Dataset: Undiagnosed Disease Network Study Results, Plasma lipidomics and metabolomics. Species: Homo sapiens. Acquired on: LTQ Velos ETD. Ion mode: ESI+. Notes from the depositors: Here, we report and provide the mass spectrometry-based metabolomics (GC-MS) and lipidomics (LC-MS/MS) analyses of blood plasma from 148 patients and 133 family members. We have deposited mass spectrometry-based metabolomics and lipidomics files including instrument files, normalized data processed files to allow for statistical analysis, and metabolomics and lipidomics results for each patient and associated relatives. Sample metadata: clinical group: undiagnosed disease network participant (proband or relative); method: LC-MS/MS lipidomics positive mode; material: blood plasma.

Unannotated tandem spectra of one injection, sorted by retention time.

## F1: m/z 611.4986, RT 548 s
Ion m/z | height
:--- | :---
593.490 | 100.0
579.541 | 61.8
553.460 | 47.3
356.081 | 41.5
526.379 | 39.2
555.384 | 37.2
355.091 | 22.8
567.334 | 22.8
524.420 | 20.2
513.318 | 19.2
506.508 | 16.3
594.562 | 14.2
576.615 | 13.9
523.588 | 13.3
546.678 | 13.1
547.481 | 13.1
357.068 | 12.8
529.359 | 11.8
551.483 | 11.5
568.232 | 11.5
499.150 | 11.2
459.310 | 11.0

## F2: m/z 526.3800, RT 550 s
Ion m/z | height
:--- | :---
184.073 | 100.0
104.107 | 40.2
185.077 | 39.7
526.378 | 28.5
186.078 | 26.9
105.110 | 13.5
508.367 | 12.0

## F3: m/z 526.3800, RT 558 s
Ion m/z | height
:--- | :---
184.073 | 100.0
104.107 | 45.1
185.077 | 40.6
526.377 | 31.0
186.078 | 27.5
105.110 | 13.8
508.366 | 12.6
343.311 | 2.5

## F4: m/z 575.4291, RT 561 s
Ion m/z | height
:--- | :---
557.465 | 100.0
539.473 | 18.0
403.447 | 8.2
521.429 | 7.2
295.192 | 5.8
387.365 | 5.2
461.377 | 2.5

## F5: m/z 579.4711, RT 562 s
Ion m/z | height
:--- | :---
561.556 | 100.0
377.386 | 18.7
560.550 | 16.4
543.479 | 11.7
185.220 | 5.2
407.354 | 4.7
435.528 | 3.8
389.383 | 3.8
525.524 | 3.5
542.523 | 3.1
437.491 | 3.0
562.450 | 2.6
403.493 | 2.5
263.326 | 2.4
419.447 | 2.3
171.113 | 2.3
359.419 | 2.2
421.442 | 2.1

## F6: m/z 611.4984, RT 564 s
Ion m/z | height
:--- | :---
418.343 | 100.0
558.350 | 57.6
526.271 | 29.3
417.494 | 21.4
593.520 | 19.8
594.408 | 17.3
576.456 | 9.2
356.131 | 8.9
579.432 | 6.4
553.389 | 5.2
331.316 | 4.8
270.942 | 4.0
523.729 | 3.7
505.447 | 3.4
248.153 | 3.0
442.372 | 2.9
435.332 | 2.7
516.327 | 2.6
383.245 | 2.6
527.385 | 2.6
355.214 | 2.5
578.229 | 2.4

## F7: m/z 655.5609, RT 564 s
Ion m/z | height
:--- | :---
597.537 | 100.0
375.198 | 82.6
373.188 | 54.7
638.408 | 35.7
444.385 | 34.7
637.573 | 34.2
599.298 | 33.6
571.263 | 24.7
426.330 | 24.5
595.353 | 23.4
611.555 | 20.7
619.921 | 20.6
491.251 | 20.4
593.057 | 18.4
367.096 | 18.1
497.529 | 17.4
374.267 | 15.7
609.200 | 15.6
400.433 | 15.2
623.514 | 14.5
299.211 | 14.2
523.473 | 13.0

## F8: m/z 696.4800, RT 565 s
Ion m/z | height
:--- | :---
664.439 | 100.0
638.353 | 66.8
637.337 | 14.8
679.449 | 7.5
611.235 | 5.9
639.368 | 5.5
615.303 | 3.1
636.281 | 3.0
678.357 | 2.7
309.288 | 2.0

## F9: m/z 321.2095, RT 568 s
Ion m/z | height
:--- | :---
303.127 | 100.0
261.011 | 37.1
304.218 | 26.8
285.288 | 21.9
263.043 | 16.8
177.137 | 16.3
171.169 | 15.1
251.231 | 14.9
289.219 | 14.4
225.282 | 13.1
191.095 | 12.9
262.004 | 12.4
137.007 | 11.8
235.225 | 11.8
195.237 | 10.2
180.096 | 10.1
279.193 | 9.5
245.016 | 8.4
185.988 | 8.3
250.253 | 8.3
237.188 | 7.6
223.194 | 7.5

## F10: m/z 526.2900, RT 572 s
Ion m/z | height
:--- | :---
465.235 | 100.0
526.288 | 61.5
167.980 | 24.6
482.378 | 7.1
184.073 | 5.6
483.246 | 4.9
423.305 | 2.4
185.990 | 2.2
104.107 | 2.1

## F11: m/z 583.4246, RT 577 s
Ion m/z | height
:--- | :---
117.113 | 100.0
300.834 | 75.3
119.982 | 57.6
304.017 | 53.8
489.550 | 52.7
580.366 | 50.7
209.079 | 48.6
239.989 | 47.9
295.888 | 47.6
463.518 | 47.0
570.745 | 46.7

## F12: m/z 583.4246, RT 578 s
Ion m/z | height
:--- | :---
565.403 | 100.0
215.058 | 86.3
564.570 | 40.4
566.320 | 29.1
551.468 | 28.3
525.370 | 27.0
527.185 | 26.7
526.217 | 23.6
501.247 | 21.4
523.382 | 19.9
547.463 | 17.8
219.270 | 15.1
524.556 | 15.1
300.919 | 13.6
550.399 | 13.2
539.384 | 12.2
522.766 | 11.6
329.133 | 11.5
482.486 | 11.4
471.345 | 10.9
509.262 | 10.7
221.153 | 10.6

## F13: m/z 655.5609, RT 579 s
Ion m/z | height
:--- | :---
638.308 | 100.0
375.182 | 19.5
164.921 | 9.6
373.166 | 6.2
286.864 | 3.9
637.411 | 3.3
284.869 | 2.6
597.381 | 2.5
553.643 | 2.4
334.297 | 2.3
375.249 | 2.3
392.891 | 2.2
570.364 | 2.1
582.237 | 2.1
523.279 | 2.0

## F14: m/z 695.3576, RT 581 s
Ion m/z | height
:--- | :---
637.457 | 100.0
677.504 | 74.1
613.395 | 61.6
663.483 | 45.2
612.420 | 34.5
659.530 | 33.9
597.671 | 30.7
414.079 | 28.4
327.255 | 22.5
183.926 | 21.7
479.408 | 21.4
453.109 | 21.0
571.116 | 20.4
471.513 | 19.6
491.345 | 19.0
635.493 | 18.5
611.639 | 17.2
306.940 | 16.9
299.242 | 16.9
507.340 | 16.3
267.312 | 12.5
425.335 | 12.3

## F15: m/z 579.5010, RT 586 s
Ion m/z | height
:--- | :---
561.524 | 100.0
377.356 | 18.0
391.420 | 16.7
543.511 | 11.9
171.063 | 4.6
185.149 | 4.4
560.633 | 4.2
435.472 | 3.7
407.403 | 3.5
437.476 | 2.8
421.314 | 2.7
525.499 | 2.5
263.250 | 2.3
403.342 | 2.3

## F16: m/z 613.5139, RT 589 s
Ion m/z | height
:--- | :---
595.429 | 100.0
317.093 | 62.4
596.515 | 61.5
581.315 | 46.1
531.204 | 35.4
555.357 | 32.9
528.607 | 32.0
529.363 | 29.5
553.424 | 26.2
557.245 | 18.8
554.551 | 18.5
359.274 | 17.9
333.182 | 16.2
537.504 | 14.1
578.562 | 14.1
582.550 | 13.7
358.057 | 13.1
575.978 | 12.9
552.673 | 12.5
461.769 | 12.2
319.249 | 11.5
569.220 | 11.2

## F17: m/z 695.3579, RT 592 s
Ion m/z | height
:--- | :---
637.301 | 100.0
613.276 | 74.2
635.489 | 51.6
677.465 | 32.4
638.407 | 22.6
597.489 | 19.7
610.349 | 17.2
611.408 | 16.4
595.502 | 16.2
651.444 | 14.2
686.882 | 13.0
621.352 | 11.5
599.412 | 11.3
605.350 | 11.0
561.388 | 10.8
565.537 | 9.5
609.645 | 9.0
676.416 | 8.2
575.429 | 7.9
614.045 | 7.3
649.681 | 7.3
579.349 | 6.9

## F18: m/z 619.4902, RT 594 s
Ion m/z | height
:--- | :---
339.234 | 100.0
601.447 | 10.4
340.242 | 10.1
337.281 | 5.7
341.195 | 4.4
338.276 | 2.5
602.473 | 2.3

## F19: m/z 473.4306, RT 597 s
Ion m/z | height
:--- | :---
315.227 | 100.0
417.219 | 99.8
361.156 | 89.1
219.174 | 60.5
104.992 | 58.0
128.953 | 55.0
357.147 | 22.8
223.067 | 14.8
460.941 | 14.4
163.949 | 14.4
328.021 | 14.1
263.895 | 13.4
405.949 | 12.9

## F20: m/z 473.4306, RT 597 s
Ion m/z | height
:--- | :---
244.044 | 100.0
417.189 | 52.1
173.083 | 46.3
228.117 | 27.6
209.086 | 26.6
455.299 | 24.4
286.191 | 24.4
163.139 | 18.5
226.165 | 16.9
130.992 | 14.7
315.165 | 11.5
198.191 | 10.8
191.112 | 10.0
149.196 | 9.0
456.330 | 7.7
429.319 | 7.6
391.082 | 6.5
227.198 | 6.3
386.300 | 6.2
147.075 | 5.8
388.140 | 5.5
415.334 | 5.3

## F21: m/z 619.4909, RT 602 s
Ion m/z | height
:--- | :---
339.275 | 100.0
601.502 | 17.8
340.248 | 10.0
602.554 | 5.4
341.311 | 5.2
337.290 | 3.1
338.290 | 3.1

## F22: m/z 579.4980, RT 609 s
Ion m/z | height
:--- | :---
561.486 | 100.0
391.368 | 32.5
543.469 | 11.9
171.155 | 4.5
407.398 | 3.5
562.491 | 3.1
421.387 | 2.9
437.408 | 2.8
297.249 | 2.4
525.488 | 2.3
403.324 | 2.1

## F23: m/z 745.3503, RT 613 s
Ion m/z | height
:--- | :---
184.073 | 100.0
663.453 | 53.4
685.440 | 37.5
686.444 | 33.0
128.953 | 27.7
164.921 | 23.1
104.107 | 10.1
590.530 | 7.7
647.743 | 6.6
735.127 | 6.4
689.798 | 5.8
413.668 | 5.8
672.177 | 5.6
95.892 | 5.1
545.122 | 5.1
210.269 | 4.9

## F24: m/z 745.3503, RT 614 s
Ion m/z | height
:--- | :---
663.480 | 100.0
660.311 | 42.2
685.317 | 40.2
687.430 | 38.3
686.710 | 29.2
727.485 | 23.5
184.034 | 20.4
701.392 | 18.6
625.423 | 15.1
661.229 | 15.0
647.414 | 11.0
728.414 | 7.2
713.371 | 6.1
699.212 | 4.9
678.239 | 4.7
591.635 | 3.9
569.429 | 3.7
585.523 | 3.7
693.169 | 3.6
657.243 | 3.5
673.492 | 3.3
684.158 | 3.3

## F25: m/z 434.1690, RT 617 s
Ion m/z | height
:--- | :---
237.080 | 100.0
416.359 | 12.2
415.358 | 12.0
163.061 | 11.5
128.953 | 8.5
398.352 | 3.1
97.101 | 3.0
95.086 | 2.9
281.054 | 2.9
181.072 | 2.8
157.876 | 2.5
424.361 | 2.3
235.742 | 2.2

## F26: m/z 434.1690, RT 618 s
Ion m/z | height
:--- | :---
385.101 | 100.0
416.429 | 27.4
237.041 | 24.8
417.134 | 23.2
415.409 | 19.9
405.442 | 2.2

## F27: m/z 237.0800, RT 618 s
Ion m/z | height
:--- | :---
237.079 | 100.0
219.212 | 1.0
104.070 | 0.9
223.063 | 0.9
219.175 | 0.6

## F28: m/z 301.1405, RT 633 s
Ion m/z | height
:--- | :---
301.139 | 100.0
283.185 | 91.7
284.160 | 44.8
203.245 | 38.6
245.246 | 22.1
259.282 | 19.5
164.926 | 17.7
169.045 | 16.0
162.095 | 15.7
189.120 | 15.6
219.081 | 15.3
243.108 | 15.1
172.128 | 14.8
105.097 | 13.0
217.235 | 12.9
173.188 | 12.4
174.166 | 12.2
140.098 | 10.5
274.871 | 10.4
170.113 | 10.0
171.060 | 8.3
257.178 | 8.1

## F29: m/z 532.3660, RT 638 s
Ion m/z | height
:--- | :---
514.397 | 100.0
515.398 | 99.8
496.417 | 34.5
472.244 | 25.5
513.659 | 22.1
447.015 | 20.0
495.511 | 18.6
473.140 | 14.5
368.984 | 14.2
474.343 | 13.1
451.038 | 10.9
450.176 | 10.5
489.035 | 10.0
504.589 | 9.3
475.344 | 8.9
490.589 | 8.3
403.311 | 8.2
486.301 | 7.7
445.348 | 7.1
435.919 | 7.0
471.388 | 7.0
347.249 | 6.9

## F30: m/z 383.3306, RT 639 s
Ion m/z | height
:--- | :---
383.332 | 100.0
365.354 | 55.2
323.224 | 12.5
163.187 | 11.4
271.230 | 7.7
157.200 | 6.8
247.270 | 5.7
243.220 | 5.6
327.189 | 5.4
301.178 | 5.4
253.247 | 4.7
324.220 | 4.7
109.083 | 4.1
211.227 | 3.7
299.031 | 3.7
297.260 | 3.7
366.383 | 3.7
239.270 | 3.4
219.201 | 3.1
298.037 | 3.1
285.329 | 3.1
309.195 | 3.1

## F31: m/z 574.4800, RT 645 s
Ion m/z | height
:--- | :---
515.310 | 100.0
516.434 | 75.9
296.227 | 44.0
295.224 | 41.6
146.982 | 35.1
128.954 | 34.8
556.436 | 33.6
557.449 | 31.7
294.211 | 21.3
369.335 | 21.2
555.440 | 20.2
277.216 | 16.7
277.137 | 15.3
324.202 | 14.6
301.215 | 14.2
508.842 | 13.9
321.240 | 13.8
339.416 | 13.4
129.959 | 13.2
423.266 | 13.2
112.131 | 13.0
302.219 | 12.7

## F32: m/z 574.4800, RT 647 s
Ion m/z | height
:--- | :---
557.468 | 100.0
556.472 | 15.3
277.155 | 12.2
279.178 | 11.9
539.466 | 11.6
515.400 | 8.4
295.182 | 7.3
516.430 | 5.7
565.358 | 3.7
302.217 | 3.5
555.510 | 3.0
296.175 | 2.9
514.532 | 2.7
489.250 | 2.6
521.454 | 2.6
493.144 | 2.3
321.241 | 2.3
513.673 | 2.2

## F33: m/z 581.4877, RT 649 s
Ion m/z | height
:--- | :---
563.490 | 100.0
545.493 | 37.1
525.330 | 22.6
562.578 | 9.5
526.311 | 7.8
522.460 | 7.7
523.504 | 7.5
527.639 | 7.0
521.440 | 6.0
564.618 | 5.5
549.460 | 4.9
546.565 | 4.1
498.958 | 3.7
302.209 | 3.4
409.370 | 3.4
301.281 | 3.4
561.509 | 3.3
500.521 | 2.9
300.191 | 2.7
283.251 | 2.5
297.264 | 2.2
439.390 | 2.1

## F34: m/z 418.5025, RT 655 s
Ion m/z | height
:--- | :---
376.456 | 100.0
377.459 | 25.3
98.975 | 3.0

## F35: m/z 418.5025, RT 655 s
Ion m/z | height
:--- | :---
358.400 | 100.0
359.376 | 15.2
376.338 | 14.1
377.337 | 3.7
401.354 | 3.6

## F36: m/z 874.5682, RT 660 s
Ion m/z | height
:--- | :---
789.192 | 100.0
790.030 | 70.0
792.479 | 61.8
856.815 | 53.4
815.948 | 51.3
816.919 | 41.9
601.629 | 32.5
814.126 | 26.7
831.918 | 26.2
815.005 | 23.6
857.762 | 23.3
798.615 | 22.6
791.556 | 22.1
830.368 | 21.0
793.447 | 20.1
817.666 | 18.3
838.529 | 18.2
577.666 | 16.8
731.590 | 16.8
835.789 | 16.1
787.647 | 13.3
704.289 | 13.2

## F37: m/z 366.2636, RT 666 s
Ion m/z | height
:--- | :---
279.188 | 100.0
349.323 | 70.0
88.099 | 55.4
348.348 | 51.4
307.309 | 30.5
306.225 | 10.4
330.359 | 6.5
240.182 | 5.8
278.348 | 5.0
298.164 | 4.9
135.148 | 4.9
357.779 | 4.8
322.391 | 4.6
321.259 | 4.0
309.148 | 3.7
205.176 | 2.9
280.998 | 2.9
207.227 | 2.7
253.272 | 2.7
305.366 | 2.7
249.810 | 2.7
347.192 | 2.7

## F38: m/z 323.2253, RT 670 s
Ion m/z | height
:--- | :---
323.221 | 100.0
305.219 | 31.7
263.299 | 9.7
287.289 | 8.7
236.183 | 4.4
277.217 | 4.3
243.197 | 3.8
306.243 | 3.7
261.029 | 3.5
238.759 | 3.4
175.179 | 3.3
265.247 | 3.0
209.181 | 2.5
235.135 | 2.3
291.192 | 2.3
151.091 | 2.0
199.246 | 1.9
269.266 | 1.9
268.249 | 1.8
159.012 | 1.6
207.165 | 1.5
177.171 | 1.5

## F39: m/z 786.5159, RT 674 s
Ion m/z | height
:--- | :---
184.073 | 100.0
705.464 | 47.1
164.921 | 14.8
481.215 | 8.5
701.395 | 7.3
128.953 | 7.1
405.231 | 6.4
619.399 | 4.2
643.426 | 2.8
479.469 | 2.8
629.474 | 2.6
104.106 | 2.5
525.013 | 2.4
431.694 | 2.4
202.023 | 2.2
453.535 | 2.2
163.154 | 2.2
583.464 | 2.1
620.312 | 2.1
511.657 | 2.0
294.683 | 2.0

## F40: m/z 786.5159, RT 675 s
Ion m/z | height
:--- | :---
701.339 | 100.0
705.449 | 97.3
704.610 | 54.1
702.328 | 43.2
729.467 | 31.2
183.986 | 25.7
481.299 | 25.0
728.621 | 24.6
727.379 | 23.7
769.233 | 16.8
726.467 | 15.0
703.632 | 14.9
546.407 | 14.0
568.281 | 10.4
742.915 | 10.1
725.529 | 9.8
746.677 | 8.4
699.170 | 8.4
768.109 | 7.7
480.314 | 7.6
745.492 | 7.4
760.375 | 6.6

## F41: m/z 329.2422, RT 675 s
Ion m/z | height
:--- | :---
329.243 | 100.0
164.920 | 3.7
128.954 | 3.0
98.984 | 2.3
268.261 | 1.4
187.113 | 1.3
186.058 | 1.1
283.262 | 1.1
110.042 | 0.7
145.104 | 0.7
174.993 | 0.7
236.028 | 0.7
91.068 | 0.7
179.098 | 0.6

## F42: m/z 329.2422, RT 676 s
Ion m/z | height
:--- | :---
311.302 | 100.0
246.989 | 36.6
253.038 | 32.3
229.229 | 24.8
269.194 | 22.2
251.031 | 18.0
255.133 | 17.9
187.148 | 16.8
245.010 | 16.6
270.208 | 14.5
271.102 | 13.4
293.264 | 12.0
312.218 | 11.9
287.178 | 11.1
284.780 | 11.0
243.970 | 10.5
205.020 | 9.1
233.155 | 8.3
175.075 | 7.5
227.228 | 7.4
217.275 | 6.6
295.210 | 6.3

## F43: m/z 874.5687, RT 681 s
Ion m/z | height
:--- | :---
789.309 | 100.0
792.324 | 48.8
577.566 | 30.9
815.941 | 28.2
601.566 | 27.5
857.650 | 25.1
856.644 | 21.4
793.262 | 17.4
814.475 | 15.8
758.606 | 14.4
731.364 | 14.3
790.379 | 14.3
817.416 | 13.1
831.462 | 12.9
830.229 | 11.5
855.745 | 11.2
816.771 | 9.9
575.575 | 8.7
569.230 | 7.2
689.676 | 7.2
799.338 | 6.5
818.539 | 6.5

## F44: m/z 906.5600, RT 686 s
Ion m/z | height
:--- | :---
889.675 | 100.0
888.617 | 60.7
821.407 | 45.0
825.319 | 28.5
824.249 | 25.7
429.127 | 20.6
822.340 | 16.8
846.441 | 16.8
848.799 | 14.8
845.742 | 14.6
850.410 | 14.4
355.054 | 14.1
412.082 | 13.0
847.973 | 11.8
637.463 | 11.6
849.454 | 9.8
862.258 | 8.9
707.507 | 8.2
688.517 | 7.6
832.719 | 7.4
863.079 | 7.1
342.373 | 7.0

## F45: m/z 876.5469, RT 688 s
Ion m/z | height
:--- | :---
791.442 | 100.0
577.578 | 72.7
756.619 | 39.3
794.427 | 38.5
795.321 | 36.3
818.591 | 29.0
603.543 | 20.8
841.596 | 18.1
832.363 | 18.0
833.415 | 15.8
792.347 | 15.1
817.328 | 15.1
816.367 | 15.1
793.650 | 13.2
858.706 | 12.4
845.556 | 11.9
759.394 | 11.5
859.686 | 10.7
844.434 | 10.5
758.478 | 9.4
819.356 | 9.1
737.238 | 9.0

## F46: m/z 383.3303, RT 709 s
Ion m/z | height
:--- | :---
365.308 | 100.0
247.277 | 17.4
157.142 | 16.0
325.281 | 11.4
163.196 | 10.7
175.163 | 9.3
243.286 | 9.1
323.305 | 8.4
271.268 | 8.2
366.426 | 6.5
269.297 | 5.9
295.265 | 5.9
121.020 | 5.8
301.165 | 5.7
299.321 | 5.4
161.089 | 5.3
285.192 | 4.9
137.112 | 4.9
313.229 | 4.9
197.141 | 4.8
351.323 | 4.4
347.400 | 4.3

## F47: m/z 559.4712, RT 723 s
Ion m/z | height
:--- | :---
541.462 | 100.0
559.466 | 54.2
523.414 | 43.6
417.358 | 21.1
475.324 | 14.3
447.319 | 12.4
333.238 | 10.4
375.296 | 9.8
415.330 | 9.4
411.278 | 9.2
461.340 | 8.2
489.372 | 8.0
319.195 | 7.7
403.425 | 7.7
363.237 | 7.6
371.342 | 7.5
389.388 | 7.3
279.201 | 6.6
542.455 | 6.2
305.193 | 6.2
425.346 | 6.1
505.415 | 6.1

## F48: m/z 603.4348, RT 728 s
Ion m/z | height
:--- | :---
325.234 | 100.0
324.234 | 96.7
323.238 | 81.5
322.226 | 16.3
585.612 | 16.2
321.253 | 15.2
584.867 | 10.9
267.142 | 9.7
518.029 | 6.1
521.217 | 5.3
545.476 | 4.8
326.294 | 4.4
543.525 | 3.3
519.130 | 3.1

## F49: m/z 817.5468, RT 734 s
Ion m/z | height
:--- | :---
632.245 | 100.0
576.238 | 74.4
688.280 | 20.8
219.126 | 10.5
735.405 | 4.7
732.295 | 4.0
759.418 | 2.5
575.157 | 2.4
799.470 | 2.2

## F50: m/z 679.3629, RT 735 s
Ion m/z | height
:--- | :---
619.520 | 100.0
621.597 | 53.9
620.897 | 34.5
662.628 | 33.4
597.152 | 32.5
661.547 | 26.8
618.817 | 18.1
563.306 | 14.7
634.941 | 12.8
594.583 | 11.6
546.926 | 10.7
635.635 | 9.4
605.319 | 8.5
397.291 | 7.8
528.945 | 7.7
575.578 | 7.3
367.253 | 7.0
670.685 | 6.6
647.622 | 6.6
576.304 | 5.9
586.687 | 5.9
547.549 | 5.9

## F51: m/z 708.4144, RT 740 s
Ion m/z | height
:--- | :---
621.311 | 100.0
509.186 | 27.2
623.402 | 16.9
626.424 | 11.3
565.248 | 8.6
453.122 | 7.2
271.206 | 6.4
549.385 | 5.3
335.176 | 4.6
625.418 | 4.1
433.155 | 3.5
279.115 | 3.5
128.954 | 2.5
223.050 | 2.3
215.144 | 2.3
261.108 | 2.0
336.402 | 2.0

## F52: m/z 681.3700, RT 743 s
Ion m/z | height
:--- | :---
623.467 | 100.0
622.305 | 73.6
599.168 | 62.3
621.378 | 62.1
607.448 | 52.5
596.246 | 24.8
618.342 | 23.3
501.531 | 17.9
673.591 | 15.6
663.710 | 14.9
662.819 | 14.1
596.978 | 13.9
672.944 | 12.2
600.194 | 12.0
671.384 | 9.8
645.184 | 8.8
608.863 | 8.4
627.784 | 8.1
664.562 | 7.4
377.887 | 7.2
425.369 | 7.1
637.009 | 7.0

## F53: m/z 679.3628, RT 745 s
Ion m/z | height
:--- | :---
661.554 | 100.0
621.254 | 91.7
662.491 | 60.2
619.378 | 51.3
660.743 | 50.4
597.215 | 39.9
594.262 | 39.3
369.032 | 26.4
647.617 | 23.1
554.245 | 17.2
623.381 | 15.2
332.656 | 13.3
671.008 | 12.2
621.895 | 12.0
184.012 | 10.4
653.254 | 10.3
533.182 | 10.2
387.152 | 9.5
585.509 | 9.2
633.150 | 8.9
616.927 | 8.9
563.267 | 8.8

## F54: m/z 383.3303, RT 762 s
Ion m/z | height
:--- | :---
365.276 | 100.0
323.029 | 16.4
247.118 | 13.4
163.168 | 12.6
157.123 | 11.7
298.998 | 9.2
239.140 | 8.8
253.130 | 7.2
366.312 | 6.9
301.196 | 6.8
347.347 | 6.2
327.122 | 6.1
177.206 | 6.1
215.187 | 6.1
271.167 | 5.9
175.167 | 5.7
165.074 | 5.6
179.195 | 5.6
298.060 | 5.4
325.182 | 5.4
107.112 | 5.3
225.217 | 5.1

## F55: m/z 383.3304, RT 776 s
Ion m/z | height
:--- | :---
365.364 | 100.0
247.283 | 16.6
323.325 | 13.5
163.204 | 13.0
239.252 | 10.6
366.347 | 9.3
271.330 | 8.9
175.182 | 8.6
325.327 | 8.2
157.118 | 7.9
299.016 | 7.6
324.385 | 7.0
339.027 | 6.7
301.317 | 6.4
257.221 | 6.0
147.000 | 5.1
183.237 | 5.0
201.254 | 5.0
281.275 | 4.6
213.256 | 4.6
285.300 | 4.5
287.235 | 3.9

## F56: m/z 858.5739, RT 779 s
Ion m/z | height
:--- | :---
128.953 | 100.0
184.074 | 93.2
679.175 | 32.8
812.607 | 30.4
652.097 | 29.9
625.327 | 27.7
402.312 | 27.5
294.335 | 25.6
756.564 | 25.1
519.460 | 24.9
186.012 | 23.2
265.816 | 22.3
116.128 | 21.1

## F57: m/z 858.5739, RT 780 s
Ion m/z | height
:--- | :---
773.199 | 100.0
800.166 | 53.9
777.368 | 42.7
798.753 | 36.8
774.000 | 35.2
776.368 | 30.0
814.189 | 28.5
518.315 | 22.0
840.453 | 20.8
801.277 | 16.6
738.634 | 13.6
821.641 | 13.1
841.089 | 12.2
743.496 | 12.0
829.284 | 10.8
575.299 | 10.6
733.432 | 10.2
836.076 | 10.1
339.279 | 9.7
441.365 | 9.6
718.343 | 9.5
619.421 | 9.4

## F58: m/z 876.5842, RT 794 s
Ion m/z | height
:--- | :---
791.218 | 100.0
577.554 | 74.3
818.451 | 63.3
859.711 | 55.4
858.440 | 51.0
792.128 | 50.0
616.575 | 46.2
816.635 | 45.2
738.592 | 43.2
794.225 | 39.1
733.456 | 37.9
712.427 | 34.9
795.380 | 32.4
817.449 | 27.2
833.435 | 26.1
841.104 | 21.8
819.601 | 21.6
603.481 | 21.3
756.734 | 18.6
815.903 | 18.5
731.582 | 16.7
789.463 | 16.5

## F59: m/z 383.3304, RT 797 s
Ion m/z | height
:--- | :---
365.279 | 100.0
247.250 | 12.7
323.166 | 11.4
301.130 | 10.1
175.146 | 8.3
157.097 | 8.2
163.160 | 8.1
253.289 | 7.5
229.084 | 7.5
325.225 | 6.8
366.347 | 6.1
219.111 | 5.5
257.087 | 5.1
309.248 | 5.0
339.056 | 4.6
201.155 | 4.4
155.023 | 4.2
245.022 | 4.1
109.137 | 3.9
299.089 | 3.9
95.099 | 3.9
347.216 | 3.9

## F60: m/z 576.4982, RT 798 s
Ion m/z | height
:--- | :---
559.417 | 100.0
279.132 | 28.6
558.503 | 12.3
541.489 | 6.3
523.553 | 3.5
557.574 | 2.4
490.889 | 2.3
560.427 | 2.2

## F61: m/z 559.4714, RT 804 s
Ion m/z | height
:--- | :---
541.419 | 100.0
523.448 | 24.4
489.383 | 13.4
542.407 | 13.0
447.323 | 12.0
403.335 | 12.0
417.381 | 9.4
375.281 | 8.8
279.189 | 8.2
475.221 | 7.7
333.279 | 7.7
319.260 | 6.6
305.173 | 6.4
291.184 | 6.3
293.245 | 6.2
415.304 | 6.0
361.262 | 5.5
265.137 | 4.8
425.329 | 4.7
503.442 | 4.5
477.463 | 4.1
524.472 | 4.0

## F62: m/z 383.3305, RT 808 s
Ion m/z | height
:--- | :---
365.333 | 100.0
323.251 | 18.9
247.229 | 15.9
325.233 | 14.9
157.163 | 14.8
355.396 | 12.1
253.228 | 9.6
213.180 | 8.8
301.170 | 8.2
271.248 | 6.9
107.129 | 6.6
337.348 | 6.2
145.048 | 5.3
159.111 | 5.2
135.162 | 5.1
309.372 | 4.8
299.278 | 4.5
199.193 | 4.2
158.205 | 4.2
194.909 | 4.1
127.159 | 4.0
366.437 | 3.9

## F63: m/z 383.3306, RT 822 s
Ion m/z | height
:--- | :---
365.280 | 100.0
157.024 | 20.3
247.241 | 18.3
271.165 | 13.2
366.242 | 12.2
163.186 | 11.7
213.262 | 11.6
253.167 | 8.6
325.962 | 8.0
145.070 | 7.9
325.310 | 7.8
301.150 | 7.7
81.087 | 7.3
239.172 | 7.3
299.215 | 7.2
175.191 | 7.1
337.261 | 6.7
323.238 | 5.8
211.142 | 5.5
215.171 | 5.4
297.976 | 5.1
201.177 | 4.7
